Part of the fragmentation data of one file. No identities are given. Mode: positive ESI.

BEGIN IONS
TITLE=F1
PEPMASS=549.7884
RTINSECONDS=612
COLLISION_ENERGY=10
549.7880 100
549.5435 2
END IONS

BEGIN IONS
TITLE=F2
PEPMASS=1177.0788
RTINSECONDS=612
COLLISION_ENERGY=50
240.1339 14
240.0976 7
226.1182 7
222.1232 8
216.1338 8
208.1077 14
205.0968 6
195.1125 6
195.0761 9
191.0811 13
183.1488 7
152.1430 6
139.0863 8
130.1051 5
129.1019 100
129.0655 7
102.0546 9
101.0706 5
86.0961 13
84.0804 97
84.0440 19
70.0649 40
END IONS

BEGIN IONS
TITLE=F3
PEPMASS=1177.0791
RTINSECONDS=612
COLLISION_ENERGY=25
1177.0793 14
694.3598 24
693.3563 100
677.3333 12
676.3291 31
665.3604 27
619.3041 42
580.2723 14
514.2617 11
491.2090 40
484.2228 10
483.2194 63
473.1992 16
466.1919 13
465.2091 28
453.2827 13
386.1669 10
369.1766 43
325.1871 11
187.0712 14
129.1024 60
84.0811 17
END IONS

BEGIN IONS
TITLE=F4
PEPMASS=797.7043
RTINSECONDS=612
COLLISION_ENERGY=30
484.2233 6
483.2195 27
466.1903 10
465.2086 13
369.1763 13
368.1926 5
351.1663 5
243.1451 4
240.1343 5
226.1180 4
217.0818 5
208.1077 8
187.0709 6
183.1490 7
130.1053 6
129.1021 100
106.0498 5
86.0963 5
84.0807 21
84.0442 4
80.9476 4
70.0650 10
END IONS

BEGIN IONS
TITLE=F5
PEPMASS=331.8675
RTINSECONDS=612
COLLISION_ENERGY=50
227.1135 5
218.9051 5
200.8943 4
135.0027 3
129.1020 10
121.0838 8
120.0806 100
112.0866 3
103.0541 15
95.0851 8
93.0696 5
86.0961 4
85.1009 3
84.0806 20
81.0696 5
72.0806 4
71.0854 4
70.0649 48
69.0695 4
67.0540 3
57.0695 8
END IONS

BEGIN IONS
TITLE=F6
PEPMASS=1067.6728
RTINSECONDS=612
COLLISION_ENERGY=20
1009.8512 33
977.4427 26
951.8337 51
951.6344 59
951.4353 35
919.6237 59
919.4230 72
919.2238 100
919.0238 60
918.8237 34
887.0136 26
886.8128 33
886.6118 44
878.6069 38
878.4071 26
846.1953 27
845.9966 30
366.1358 93
292.0986 51
274.0881 92
204.0823 98
186.0717 55
END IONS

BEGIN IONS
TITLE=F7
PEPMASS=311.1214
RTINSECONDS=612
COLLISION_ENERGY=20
311.1214 100
288.9285 54
287.9215 10
287.8905 9
283.8705 11
270.9176 10
265.9143 7
264.9157 6
264.8699 5
253.1050 6
247.9289 8
247.9035 6
247.8702 7
246.9049 10
221.9135 7
203.9027 8
198.0373 45
180.0265 35
154.0836 26
133.0856 5
89.0592 4
80.9476 10
END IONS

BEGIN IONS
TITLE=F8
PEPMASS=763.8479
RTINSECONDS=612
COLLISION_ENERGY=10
763.8469 100
763.3731 1
END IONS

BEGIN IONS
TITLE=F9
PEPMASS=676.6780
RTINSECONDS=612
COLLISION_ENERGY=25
676.6775 29
641.9918 5
606.6447 6
606.3079 19
605.9743 35
605.6406 30
600.3092 6
599.9724 6
599.6382 10
438.2092 9
352.1807 6
351.1771 46
334.1504 5
333.1665 32
225.0979 18
214.1182 19
187.1265 5
186.1232 100
169.0967 9
110.0709 68
86.0958 5
72.0804 14
END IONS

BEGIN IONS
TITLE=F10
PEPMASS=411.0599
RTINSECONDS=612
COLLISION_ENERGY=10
411.0597 100
387.2061 2
382.8949 2
370.9574 6
369.1961 2
369.0501 2
365.1487 2
351.0378 7
350.8917 2
313.0591 3
295.0490 8
END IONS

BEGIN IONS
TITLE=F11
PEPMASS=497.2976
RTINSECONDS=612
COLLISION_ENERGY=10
497.2973 100
496.3400 4
END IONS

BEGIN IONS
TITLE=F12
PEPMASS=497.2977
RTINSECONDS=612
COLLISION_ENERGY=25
497.2977 42
474.3033 11
428.8936 2
423.7638 6
351.2318 4
350.7302 26
350.2288 78
296.1471 5
295.1438 31
268.1523 16
267.1488 100
226.1546 8
184.0728 6
129.1018 7
121.0837 3
120.0803 50
104.1064 5
70.0647 9
END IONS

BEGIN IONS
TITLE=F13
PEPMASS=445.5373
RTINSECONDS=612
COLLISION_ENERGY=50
335.1462 6
267.1086 4
266.1247 4
252.1088 4
249.0979 8
221.1031 7
203.0660 5
201.1231 8
185.0554 22
167.0925 4
167.0449 4
155.0924 4
143.0448 6
111.0742 5
110.0709 100
98.0233 6
88.0389 39
86.0961 22
84.0440 5
83.0600 5
72.0804 35
70.0284 8
END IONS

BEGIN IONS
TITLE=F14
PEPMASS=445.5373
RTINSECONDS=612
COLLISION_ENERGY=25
439.2216 8
438.7208 18
438.1951 13
437.6937 32
430.2151 12
429.7145 25
424.1976 8
423.6961 19
380.1804 7
374.7000 11
374.1982 26
346.0880 17
231.1701 21
231.0609 53
203.0660 65
201.1231 15
185.0554 100
159.0761 9
110.0709 35
88.0389 88
86.0960 37
72.0804 69
END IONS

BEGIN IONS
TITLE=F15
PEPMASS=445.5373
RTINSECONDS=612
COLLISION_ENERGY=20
445.5372 9
439.2212 25
438.7200 54
438.1949 11
437.6936 27
434.1925 8
433.8585 13
430.2152 21
429.7143 42
374.6997 15
374.1982 39
354.1296 8
346.0879 35
231.1700 18
231.0609 100
203.0660 94
185.0554 96
159.0761 9
110.0709 10
88.0390 84
86.0961 27
72.0804 36
END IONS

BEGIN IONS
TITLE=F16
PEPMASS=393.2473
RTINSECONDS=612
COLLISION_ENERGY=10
393.2471 100
END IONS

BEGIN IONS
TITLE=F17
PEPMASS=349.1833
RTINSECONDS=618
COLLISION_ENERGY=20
349.1831 100
END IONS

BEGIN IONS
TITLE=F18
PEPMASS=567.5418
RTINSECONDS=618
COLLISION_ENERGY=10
567.7921 100
567.5416 85
566.9819 1
END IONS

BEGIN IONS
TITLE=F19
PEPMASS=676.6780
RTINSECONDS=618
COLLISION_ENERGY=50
254.1488 5
225.0970 6
219.1229 7
216.0968 9
186.1225 9
169.0960 5
159.0751 6
155.0802 13
152.0805 5
141.1009 8
131.0802 8
129.0645 5
127.0852 9
115.0852 5
112.0855 5
111.0732 5
110.0699 100
93.0433 5
86.0950 11
83.0590 6
72.0793 27
70.0637 20
END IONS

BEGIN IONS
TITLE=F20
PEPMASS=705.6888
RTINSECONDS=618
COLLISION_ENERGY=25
705.6881 20
700.0165 4
635.3198 7
634.9856 13
634.6513 12
438.2094 11
352.1813 8
351.1773 54
334.1703 4
334.1503 5
333.1667 32
237.1343 6
225.0979 17
214.1183 24
193.0816 6
187.1270 7
186.1234 100
169.0968 7
141.1019 5
138.0659 4
110.0710 65
72.0805 14
END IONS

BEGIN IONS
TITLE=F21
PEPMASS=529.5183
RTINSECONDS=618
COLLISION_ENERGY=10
529.5182 100
526.0159 2
525.7668 5
525.5167 12
525.2663 20
525.0155 18
521.5148 2
521.2642 8
521.0140 17
520.7636 28
520.5129 26
503.7586 4
503.5083 7
503.2575 7
354.6743 6
319.1557 2
306.1653 3
194.0847 2
193.0812 31
175.0705 4
106.0490 41
60.0434 6
END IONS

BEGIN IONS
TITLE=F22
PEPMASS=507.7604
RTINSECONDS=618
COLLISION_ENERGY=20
503.7586 5
503.5079 10
503.2574 10
354.6743 4
351.1773 5
340.6764 3
319.1556 4
305.1581 8
219.1334 14
214.1179 3
186.1229 9
107.0524 3
106.0491 100
88.0384 11
87.0989 2
87.0544 2
86.0956 60
72.0801 2
60.0435 23
END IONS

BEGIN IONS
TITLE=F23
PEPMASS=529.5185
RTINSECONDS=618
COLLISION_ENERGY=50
225.0976 9
219.1234 10
216.0973 8
193.0813 8
186.1230 12
175.0706 7
157.0600 6
155.0807 12
141.1014 7
131.0807 7
129.0650 6
127.0858 9
120.0800 5
115.0858 8
112.0861 7
110.0705 100
106.0490 26
88.0385 10
86.0956 26
72.0799 33
70.0642 26
60.0435 46
END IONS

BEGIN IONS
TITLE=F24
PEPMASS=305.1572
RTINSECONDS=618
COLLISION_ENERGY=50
305.1569 92
226.8930 15
191.8795 9
182.8382 9
181.8952 18
180.8874 11
176.9375 7
166.9086 5
163.8845 30
120.9797 7
111.8682 11
105.0687 5
102.9693 18
95.0843 4
93.0686 8
91.0530 6
84.9587 100
81.0686 6
67.0529 5
56.9636 37
55.9332 10
55.0530 5
END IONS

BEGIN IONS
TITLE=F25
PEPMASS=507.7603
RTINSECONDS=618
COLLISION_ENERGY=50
226.1543 6
225.0978 9
219.1235 12
216.0974 7
186.1232 10
155.0809 13
141.1015 7
131.0809 7
129.0652 6
127.0860 9
120.0801 9
115.0860 11
112.0863 9
110.0706 100
106.0492 20
101.0702 6
88.0386 13
87.0546 6
86.0957 48
72.0801 36
70.0644 37
60.0437 27
END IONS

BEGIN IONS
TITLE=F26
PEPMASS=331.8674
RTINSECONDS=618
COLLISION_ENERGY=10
331.8673 100
314.2771 4
313.9046 2
313.2737 23
309.9298 1
308.8991 11
296.1474 2
295.1439 16
290.9221 9
290.8874 3
289.9261 1
288.9548 1
284.9362 1
268.1524 7
267.1490 37
264.9608 2
239.2368 6
226.1549 1
135.0027 6
121.0841 1
120.0807 35
72.0808 1
END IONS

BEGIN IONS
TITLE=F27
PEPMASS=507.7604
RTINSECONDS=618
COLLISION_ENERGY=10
507.7600 100
504.2573 2
504.0078 3
503.7586 7
503.5080 12
503.2572 11
482.0006 2
481.7503 5
481.4993 5
464.9121 1
383.1849 1
355.1757 3
354.6743 9
346.1609 3
319.1556 3
305.1581 1
219.1333 6
107.0522 1
106.0492 46
88.0383 1
86.0957 8
60.0436 5
END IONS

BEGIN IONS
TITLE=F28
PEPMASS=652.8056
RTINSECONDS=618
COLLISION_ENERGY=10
653.0924 1
652.8046 100
END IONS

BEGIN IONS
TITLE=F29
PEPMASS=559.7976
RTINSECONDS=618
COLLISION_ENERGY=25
517.3166 20
516.3135 100
504.2120 40
486.2009 23
476.2169 20
469.3127 24
445.2763 86
428.2138 19
405.1434 54
370.2442 18
356.2286 25
329.1447 17
274.1024 89
261.0893 17
260.1594 28
256.0918 51
186.1226 24
147.0752 37
145.0594 20
129.1009 15
127.0488 19
102.0535 16
END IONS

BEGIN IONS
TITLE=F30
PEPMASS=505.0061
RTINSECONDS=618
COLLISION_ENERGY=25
490.7185 22
490.2163 45
458.2178 20
405.7203 21
397.8606 23
397.1917 100
375.8599 22
353.1819 32
258.1084 12
246.1562 14
240.1345 16
225.1233 24
215.1390 60
197.1285 59
183.1494 18
129.1023 23
102.0550 11
101.0711 21
86.0966 71
84.0445 20
70.0653 83
60.0446 27
END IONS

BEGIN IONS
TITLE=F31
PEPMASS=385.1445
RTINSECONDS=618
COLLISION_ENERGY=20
385.1446 100
341.1808 1
109.0648 1
103.0391 1
97.0649 1
END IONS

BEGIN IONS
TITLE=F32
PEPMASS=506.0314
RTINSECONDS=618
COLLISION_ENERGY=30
488.3190 26
401.2868 17
288.2028 27
271.1764 10
216.1342 8
175.1187 31
175.0711 11
173.1282 9
170.0598 10
160.0948 9
159.0914 100
147.0762 22
131.0812 9
130.0649 34
129.1020 62
129.0656 12
110.0711 15
102.0548 19
86.0962 29
84.0806 18
84.0441 9
60.0442 32
END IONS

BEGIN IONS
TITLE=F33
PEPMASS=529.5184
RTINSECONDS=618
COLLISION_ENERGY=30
351.1772 21
334.1506 5
333.1667 20
237.1344 6
225.0980 17
219.1238 4
214.1184 7
201.1233 5
193.0817 58
187.1271 5
186.1235 59
175.0711 31
169.0969 7
157.0605 36
141.1020 6
110.0710 74
106.0496 100
88.0391 20
87.0551 6
86.0962 52
72.0805 22
60.0441 86
END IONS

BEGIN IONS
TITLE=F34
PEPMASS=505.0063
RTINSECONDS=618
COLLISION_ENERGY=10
505.0059 100
501.5053 4
501.2543 9
501.0049 19
500.7536 37
500.5034 39
496.2512 2
490.7193 1
490.2174 2
426.2020 4
415.2269 1
414.7265 1
406.7245 1
406.2228 8
405.7210 17
397.8603 6
397.1921 26
391.7237 1
362.2053 1
353.1815 1
243.1341 2
END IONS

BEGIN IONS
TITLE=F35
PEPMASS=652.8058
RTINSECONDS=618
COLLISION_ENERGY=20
652.8048 100
644.2965 1
643.7978 1
530.7704 1
373.1708 1
355.1596 1
244.1275 1
226.1167 1
147.1107 1
129.1003 5
END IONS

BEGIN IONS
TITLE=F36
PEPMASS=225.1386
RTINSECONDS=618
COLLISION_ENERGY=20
225.1386 100
220.9774 1
207.1128 1
202.9677 1
180.0179 1
162.0075 3
161.9696 1
149.0234 1
143.9968 1
121.9663 2
117.9798 1
100.1122 1
95.0856 1
86.0965 1
84.9598 1
END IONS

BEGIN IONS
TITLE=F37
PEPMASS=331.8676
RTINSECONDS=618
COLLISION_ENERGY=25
308.8998 6
267.1491 11
264.9607 2
248.9006 2
226.1549 3
217.1335 2
135.0028 10
129.1022 14
121.0841 8
120.0808 100
84.0808 3
72.0809 3
70.0652 27
END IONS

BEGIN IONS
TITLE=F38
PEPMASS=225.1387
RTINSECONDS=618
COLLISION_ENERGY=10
225.1385 100
201.9725 1
193.0256 1
184.9855 1
184.0205 1
180.9946 1
180.0181 1
162.0074 3
161.9696 1
159.9690 1
143.9968 1
121.9662 1
END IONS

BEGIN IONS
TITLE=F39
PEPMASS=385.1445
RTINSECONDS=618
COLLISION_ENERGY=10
385.1445 100
341.1806 3
END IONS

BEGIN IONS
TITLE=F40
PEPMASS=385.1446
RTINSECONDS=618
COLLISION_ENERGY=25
385.1444 100
133.0860 1
109.0649 1
103.0391 1
97.0649 1
89.0598 1
END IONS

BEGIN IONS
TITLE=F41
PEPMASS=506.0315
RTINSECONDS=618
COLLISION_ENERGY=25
506.0313 79
502.0297 14
501.7794 25
501.5289 22
488.3190 48
488.2576 17
482.2533 13
459.2458 49
449.9139 20
416.2295 22
401.2869 28
288.2029 39
175.1188 28
175.0712 20
159.0915 100
147.0762 30
130.0649 36
129.1021 51
129.0656 14
102.0548 18
86.0963 29
60.0442 32
END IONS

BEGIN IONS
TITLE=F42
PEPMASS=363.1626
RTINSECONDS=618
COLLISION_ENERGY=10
363.2446 1
363.1624 100
362.2412 5
END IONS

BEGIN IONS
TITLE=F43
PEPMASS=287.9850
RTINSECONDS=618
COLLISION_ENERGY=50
226.0387 31
209.0318 5
208.0281 100
190.0175 8
185.0123 2
167.0017 6
134.0124 5
116.0020 9
105.0698 2
97.9913 5
91.0542 2
84.9596 2
56.9649 15
END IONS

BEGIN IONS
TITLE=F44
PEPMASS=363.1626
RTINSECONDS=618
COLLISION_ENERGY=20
363.1624 100
305.1571 1
END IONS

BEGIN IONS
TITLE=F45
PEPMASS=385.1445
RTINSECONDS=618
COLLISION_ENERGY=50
385.1444 100
345.1519 14
317.1570 24
287.1465 4
283.1127 7
273.1309 5
243.1203 5
239.0866 12
229.1046 5
221.0761 4
209.0760 7
195.0603 19
193.0447 7
165.0498 8
151.0341 18
149.0185 5
131.0079 10
121.0236 6
109.0648 6
107.0079 16
97.0648 5
62.9818 14
END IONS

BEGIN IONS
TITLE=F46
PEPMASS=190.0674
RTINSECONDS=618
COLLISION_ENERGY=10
190.0674 100
185.0127 1
167.9770 1
167.9510 1
166.9877 2
166.9433 1
166.0003 1
161.0647 2
149.0234 8
END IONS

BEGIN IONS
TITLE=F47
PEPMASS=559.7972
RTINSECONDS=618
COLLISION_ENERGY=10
559.7966 100
551.2898 1
516.3136 2
504.2116 3
446.2785 1
445.2759 6
405.1425 1
388.2543 1
260.1588 2
147.0745 4
END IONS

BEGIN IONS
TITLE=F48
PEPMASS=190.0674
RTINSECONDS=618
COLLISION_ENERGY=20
190.0675 100
185.0124 2
168.0544 7
167.9769 2
167.9511 2
166.9877 12
166.9433 2
163.0278 1
161.0647 60
152.0595 7
149.0234 19
148.9771 3
146.0413 1
142.9941 2
139.0516 18
126.0438 2
117.0386 1
88.9527 1
END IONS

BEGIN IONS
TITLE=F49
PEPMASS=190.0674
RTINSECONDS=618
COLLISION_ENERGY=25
190.0675 44
168.0543 11
166.9876 16
161.0647 100
152.0594 9
149.0234 21
148.9771 4
146.0412 4
139.0516 38
126.0438 9
88.9527 2
56.9649 2
END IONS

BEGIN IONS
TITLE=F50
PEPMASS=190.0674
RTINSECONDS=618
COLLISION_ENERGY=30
190.0675 10
185.0123 3
168.0544 9
166.9877 18
163.0279 6
161.0648 100
152.0595 7
149.0234 28
148.9771 8
146.0413 5
139.0516 61
130.0463 3
126.0438 20
119.0017 3
117.0386 9
113.0360 3
104.0307 4
88.9527 4
84.9598 3
71.0493 4
56.9649 6
END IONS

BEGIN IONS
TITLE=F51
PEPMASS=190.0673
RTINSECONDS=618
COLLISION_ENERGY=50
181.0384 13
163.0278 31
149.0233 19
148.9770 16
139.0516 18
137.0122 25
126.0438 36
125.9611 7
121.0396 7
121.0285 15
119.0016 28
113.0359 27
108.9583 7
104.0307 9
100.0281 10
91.0229 18
90.9478 11
88.9527 9
84.9598 8
71.0492 7
65.0387 13
56.9649 100
END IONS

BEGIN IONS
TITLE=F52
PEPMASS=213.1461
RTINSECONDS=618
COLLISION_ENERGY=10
213.1461 100
196.1259 1
195.1226 13
191.0593 2
191.0114 1
190.9875 6
190.0027 2
173.0006 9
172.9769 15
172.9563 23
167.9509 2
167.0126 2
162.0072 2
154.9901 2
149.9402 16
148.9432 2
147.9894 2
143.9966 17
131.9296 6
125.9860 9
84.9594 2
83.0213 7
END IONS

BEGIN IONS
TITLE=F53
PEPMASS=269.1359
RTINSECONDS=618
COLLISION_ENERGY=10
269.1360 100
251.2005 4
247.0971 1
247.0125 15
246.9226 1
246.9058 1
246.0645 2
245.9599 1
239.1488 2
229.0857 1
229.0020 7
227.9047 1
227.1387 1
225.0689 1
222.9437 3
219.0174 1
217.0022 1
204.9332 6
181.0834 20
132.9873 1
123.0417 8
80.9480 3
END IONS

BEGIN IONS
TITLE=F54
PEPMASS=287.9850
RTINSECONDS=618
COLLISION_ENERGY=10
287.9847 100
269.9742 23
265.9033 7
265.0035 1
264.8721 1
264.0178 1
247.8925 5
247.0119 2
246.0073 6
241.0021 6
223.9939 2
222.9913 10
220.9342 3
204.9808 2
END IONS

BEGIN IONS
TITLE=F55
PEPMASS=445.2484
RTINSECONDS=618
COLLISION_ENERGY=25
421.7577 3
418.2192 7
392.7275 4
381.8003 5
363.7904 3
355.9355 4
337.9247 3
336.1851 5
322.1870 7
262.1186 3
254.1496 3
234.1237 11
219.1340 19
201.1234 3
120.0809 3
106.0499 40
88.0394 5
87.0999 5
87.0554 4
86.0965 100
72.0809 10
60.0445 9
END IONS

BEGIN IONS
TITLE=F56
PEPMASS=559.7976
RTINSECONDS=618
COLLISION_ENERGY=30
516.3135 73
504.2121 22
469.3133 36
445.2764 67
405.1435 38
388.2556 18
370.2444 34
356.2291 35
329.1444 20
274.1028 100
261.0897 21
260.1599 34
257.1600 31
256.0922 81
186.1229 61
147.0756 37
145.0598 32
130.0490 21
129.1014 53
127.0493 38
102.0541 40
72.0799 21
END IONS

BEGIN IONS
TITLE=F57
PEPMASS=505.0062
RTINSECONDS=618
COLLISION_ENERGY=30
490.2163 24
458.7188 18
458.2179 32
397.1902 18
375.8605 11
353.1818 28
332.6637 12
258.1086 13
246.1563 18
240.1343 17
225.1235 14
215.1392 45
197.1286 56
183.1494 24
129.1025 54
102.0552 13
101.0713 24
86.0967 86
84.0811 16
84.0447 29
70.0655 100
60.0447 20
END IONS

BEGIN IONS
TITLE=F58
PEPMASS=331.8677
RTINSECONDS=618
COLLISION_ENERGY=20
313.2740 2
308.8995 9
304.9531 2
301.7027 2
300.6952 2
295.1438 3
268.1529 4
267.1491 24
266.9107 2
264.9607 7
248.9004 3
226.1549 5
217.1336 2
135.0029 13
129.1023 12
121.0842 8
120.0808 100
72.0809 3
70.0652 17
END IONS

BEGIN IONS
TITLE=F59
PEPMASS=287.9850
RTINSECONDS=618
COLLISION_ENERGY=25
287.9848 100
269.9743 21
269.2259 2
241.0023 5
237.9083 5
226.0385 5
224.0231 2
222.9912 7
219.8981 3
208.0281 17
206.0124 4
197.0120 3
175.9085 1
56.9648 2
END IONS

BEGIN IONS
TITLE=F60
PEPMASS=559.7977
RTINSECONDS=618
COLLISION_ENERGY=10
559.7971 100
517.3175 5
516.3135 28
505.2157 8
504.2122 33
446.2799 13
445.2768 74
405.1435 8
388.2554 13
274.1039 4
260.1604 25
178.2306 2
147.0765 57
END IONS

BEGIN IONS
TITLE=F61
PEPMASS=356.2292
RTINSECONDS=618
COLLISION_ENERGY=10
356.2292 85
330.2215 10
329.2183 100
285.2285 16
227.0131 15
END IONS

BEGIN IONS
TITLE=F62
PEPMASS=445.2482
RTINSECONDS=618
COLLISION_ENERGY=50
418.2195 7
287.1502 8
262.1184 6
234.1234 17
226.1547 9
175.0863 4
155.0812 13
136.0753 4
130.0648 5
129.1019 12
120.0805 19
115.0863 6
112.0866 17
106.0496 15
88.0390 8
87.0994 4
87.0550 6
86.0961 100
84.0804 5
72.0805 34
70.0648 47
60.0441 20
END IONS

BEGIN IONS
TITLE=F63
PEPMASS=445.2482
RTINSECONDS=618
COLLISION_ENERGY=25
418.2196 7
322.1872 3
260.1604 3
254.1496 4
234.1235 9
219.1337 18
201.1231 4
120.0804 3
116.0702 3
106.0496 38
88.0390 6
87.0995 4
87.0549 4
86.0961 100
72.0805 11
70.0648 3
60.0441 9
END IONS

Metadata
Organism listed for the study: Homo sapiens
Title: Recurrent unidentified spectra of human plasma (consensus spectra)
